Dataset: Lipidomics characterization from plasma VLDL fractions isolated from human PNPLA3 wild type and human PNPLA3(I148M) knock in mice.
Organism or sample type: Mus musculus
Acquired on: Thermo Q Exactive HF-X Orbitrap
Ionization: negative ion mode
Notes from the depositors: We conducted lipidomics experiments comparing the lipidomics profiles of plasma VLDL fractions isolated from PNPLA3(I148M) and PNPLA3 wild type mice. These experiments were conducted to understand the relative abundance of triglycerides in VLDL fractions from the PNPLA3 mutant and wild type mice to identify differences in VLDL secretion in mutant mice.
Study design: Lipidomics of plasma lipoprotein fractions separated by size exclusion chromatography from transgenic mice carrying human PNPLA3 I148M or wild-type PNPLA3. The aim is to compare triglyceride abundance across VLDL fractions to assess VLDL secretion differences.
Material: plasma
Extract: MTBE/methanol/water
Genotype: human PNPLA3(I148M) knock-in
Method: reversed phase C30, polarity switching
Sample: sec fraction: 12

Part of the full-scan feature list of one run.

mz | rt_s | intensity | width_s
427.1564 | 1427 | 1.1e5 | 9
407.1454 | 1427 | 6.5e4 | 10
224.8997 | 1428 | 1.7e5 | 13
231.0483 | 1428 | 1.1e5 | 19
253.0891 | 1429 | 1.1e5 | 21
300.9759 | 1429 | 6.5e4 | 16
248.7307 | 1430 | 1.1e5 | 6
378.9187 | 1430 | 9.6e4 | 28
237.0877 | 1430 | 7.1e4 | 9
511.4739 | 1431 | 1.2e5 | 37
891.8745 | 1431 | 1.0e5 | 47
863.8441 | 1431 | 9.6e4 | 9
644.9604 | 1431 | 9.5e4 | 7
266.9104 | 1431 | 8.1e4 | 17
572.8873 | 1431 | 7.3e4 | 9
269.1401 | 1432 | 1.2e5 | 12
567.5370 | 1432 | 1.0e5 | 8
557.5021 | 1432 | 8.8e4 | 18
313.0466 | 1433 | 1.1e5 | 21
262.0751 | 1434 | 1.7e5 | 4
232.9317 | 1434 | 1.5e5 | 178
386.1300 | 1434 | 1.2e5 | 16
346.8724 | 1434 | 1.1e5 | 5
510.4983 | 1434 | 8.3e4 | 7
276.1038 | 1434 | 7.8e4 | 17
840.9466 | 1434 | 7.4e4 | 8
203.0204 | 1434 | 5.3e4 | 8
375.1639 | 1435 | 9.2e4 | 18
267.0104 | 1435 | 8.1e4 | 10
315.0819 | 1436 | 1.2e5 | 37
719.5864 | 1436 | 1.1e5 | 19
248.8288 | 1436 | 1.1e5 | 15
257.1254 | 1436 | 1.0e5 | 28
212.9878 | 1437 | 7.9e4 | 8
485.1623 | 1437 | 7.3e4 | 6
625.5769 | 1438 | 9.5e4 | 24
202.9179 | 1438 | 9.1e4 | 17
372.1271 | 1438 | 8.4e4 | 7
317.0825 | 1439 | 8.7e4 | 11
486.4235 | 1440 | 1.1e5 | 12
780.7520 | 1440 | 1.0e5 | 8
570.8904 | 1440 | 1.0e5 | 32
264.9345 | 1440 | 9.4e4 | 15
229.1084 | 1440 | 7.2e4 | 10
248.7303 | 1440 | 1.2e5 | 14
763.6066 | 1440 | 7.0e4 | 8
702.5878 | 1441 | 1.1e5 | 6
426.9512 | 1441 | 1.1e5 | 54
835.8128 | 1441 | 9.0e4 | 22
466.9444 | 1441 | 9.0e4 | 31
249.0230 | 1441 | 7.8e4 | 6
737.5808 | 1441 | 6.9e4 | 8
208.0492 | 1441 | 5.6e4 | 10
224.8958 | 1442 | 1.9e5 | 32
752.7206 | 1442 | 9.6e4 | 18
294.9533 | 1442 | 9.3e4 | 15
400.1089 | 1442 | 8.7e4 | 10
357.1163 | 1443 | 1.5e5 | 16
317.9653 | 1443 | 9.6e4 | 8
229.0500 | 1444 | 1.5e5 | 10
269.1400 | 1444 | 1.0e5 | 14
300.1314 | 1444 | 9.4e4 | 5
522.9104 | 1444 | 8.5e4 | 10
556.8709 | 1444 | 8.5e4 | 8
467.9480 | 1445 | 1.2e5 | 34
386.1299 | 1445 | 1.1e5 | 4
457.1672 | 1445 | 6.8e4 | 10
399.9600 | 1446 | 1.0e5 | 52
606.8492 | 1446 | 7.9e4 | 6
620.8649 | 1447 | 8.1e4 | 8
329.1583 | 1447 | 1.4e5 | 71
446.9063 | 1447 | 7.4e4 | 10
814.6018 | 1448 | 1.6e5 | 71
557.8336 | 1448 | 1.4e5 | 9
724.6899 | 1448 | 1.1e5 | 49
315.0819 | 1448 | 1.1e5 | 10
300.9763 | 1448 | 1.0e5 | 18
588.8353 | 1448 | 7.6e4 | 4
586.8384 | 1449 | 1.4e5 | 38
454.4354 | 1449 | 9.3e4 | 18
458.8946 | 1450 | 1.4e5 | 23
514.4547 | 1450 | 1.3e5 | 28
230.0415 | 1450 | 1.0e5 | 21
482.4671 | 1450 | 8.5e4 | 7
301.5239 | 1450 | 7.6e4 | 15
255.1098 | 1451 | 9.3e4 | 16
444.9732 | 1451 | 8.6e4 | 9
736.5855 | 1452 | 1.2e5 | 31
262.9894 | 1452 | 9.5e4 | 15
247.7947 | 1452 | 8.2e4 | 23
426.4035 | 1452 | 8.0e4 | 7
763.6057 | 1452 | 6.3e4 | 7
521.9145 | 1453 | 1.2e5 | 15
522.9107 | 1453 | 7.1e4 | 13
247.0940 | 1454 | 9.9e4 | 70
756.9458 | 1454 | 8.5e4 | 5
334.9975 | 1454 | 6.8e4 | 17
426.9852 | 1454 | 1.0e5 | 37
807.7800 | 1454 | 9.5e4 | 23
751.7178 | 1455 | 1.6e5 | 183
542.4861 | 1455 | 1.2e5 | 19
262.1238 | 1455 | 1.0e5 | 15
358.0866 | 1455 | 9.2e4 | 9
586.9024 | 1455 | 6.9e4 | 8
253.0892 | 1456 | 9.9e4 | 8
362.8760 | 1456 | 9.5e4 | 39
294.9536 | 1456 | 8.5e4 | 5
625.5769 | 1457 | 1.1e5 | 21
371.9015 | 1457 | 1.1e5 | 57
250.1601 | 1457 | 9.2e4 | 21
510.8822 | 1458 | 1.1e5 | 101
331.1128 | 1458 | 9.8e4 | 28
290.1107 | 1458 | 9.2e4 | 19
213.0992 | 1458 | 8.6e4 | 10
421.9423 | 1458 | 7.1e4 | 9
719.5875 | 1459 | 1.2e5 | 22
241.0946 | 1459 | 1.2e5 | 53
514.9216 | 1459 | 1.0e5 | 6
315.1426 | 1459 | 9.0e4 | 10
595.5676 | 1459 | 5.9e4 | 8
313.0465 | 1460 | 1.2e5 | 40
221.1542 | 1460 | 6.9e4 | 15
323.0365 | 1460 | 6.9e4 | 6
471.4044 | 1461 | 1.7e5 | 92
551.5415 | 1461 | 1.1e5 | 26
378.9187 | 1461 | 1.0e5 | 25
341.1583 | 1461 | 8.9e4 | 15
303.1317 | 1461 | 7.4e4 | 9
250.9806 | 1462 | 1.2e5 | 79
231.0483 | 1462 | 1.0e5 | 22
511.4740 | 1462 | 9.9e4 | 5
439.8893 | 1462 | 8.5e4 | 11
230.0415 | 1463 | 9.4e4 | 14
246.1210 | 1463 | 7.9e4 | 5
371.1686 | 1464 | 1.1e5 | 86
539.5050 | 1464 | 9.7e4 | 46
327.0927 | 1464 | 7.7e4 | 7
375.1641 | 1465 | 9.1e4 | 15
344.0908 | 1466 | 1.3e5 | 18
793.6296 | 1466 | 1.1e5 | 52
472.9361 | 1466 | 1.0e5 | 53
229.9375 | 1466 | 6.5e4 | 7
257.9395 | 1467 | 1.4e5 | 90
485.1620 | 1467 | 8.4e4 | 16
472.9119 | 1467 | 6.7e4 | 7
490.8589 | 1467 | 6.5e4 | 10
243.0603 | 1468 | 1.3e5 | 134
544.9670 | 1468 | 1.1e5 | 38
710.6506 | 1468 | 8.6e4 | 9
219.1092 | 1468 | 7.1e4 | 4
460.8920 | 1468 | 7.0e4 | 7
314.1089 | 1468 | 1.1e5 | 16
358.0867 | 1468 | 9.9e4 | 10
756.9456 | 1468 | 9.9e4 | 8
713.6216 | 1469 | 1.4e5 | 20
565.5570 | 1469 | 1.3e5 | 58
294.9532 | 1469 | 1.2e5 | 17
249.1188 | 1469 | 1.1e5 | 109
486.4235 | 1469 | 1.0e5 | 26
620.8654 | 1469 | 9.1e4 | 5
737.5818 | 1469 | 7.4e4 | 9
255.1097 | 1469 | 6.9e4 | 9
250.9642 | 1469 | 6.6e4 | 5
384.0837 | 1470 | 1.1e5 | 25
557.5043 | 1470 | 8.0e4 | 8
286.1160 | 1470 | 7.6e4 | 9
224.8975 | 1471 | 1.8e5 | 26
236.9298 | 1471 | 1.3e5 | 42
225.8969 | 1471 | 1.2e5 | 30
427.1565 | 1471 | 1.1e5 | 18
440.4197 | 1471 | 1.0e5 | 17
514.9215 | 1471 | 9.4e4 | 12
400.1092 | 1471 | 8.9e4 | 8
258.1213 | 1471 | 8.7e4 | 12
482.4663 | 1471 | 8.2e4 | 10
622.8613 | 1471 | 7.5e4 | 12
556.8712 | 1472 | 9.0e4 | 10
578.8695 | 1473 | 9.3e4 | 10
744.5988 | 1473 | 9.3e4 | 8
598.5491 | 1473 | 7.1e4 | 5
221.1541 | 1473 | 6.9e4 | 8
736.5861 | 1474 | 1.2e5 | 24
542.8548 | 1474 | 1.1e5 | 17
456.8977 | 1474 | 1.1e5 | 18
454.4355 | 1475 | 1.4e5 | 19
572.8877 | 1475 | 1.2e5 | 30
522.9108 | 1475 | 9.8e4 | 9
439.8891 | 1475 | 8.4e4 | 15
584.9059 | 1475 | 8.2e4 | 19
835.8121 | 1475 | 7.6e4 | 9
780.7521 | 1475 | 7.4e4 | 9
315.1035 | 1475 | 6.5e4 | 7
838.9483 | 1475 | 1.7e5 | 16
262.1237 | 1475 | 1.1e5 | 29
570.5171 | 1475 | 8.7e4 | 16
529.4716 | 1475 | 8.4e4 | 25
421.9427 | 1475 | 8.1e4 | 8
586.9035 | 1475 | 7.7e4 | 4
1011.8719 | 1475 | 7.0e4 | 12
200.9191 | 1476 | 9.6e4 | 26
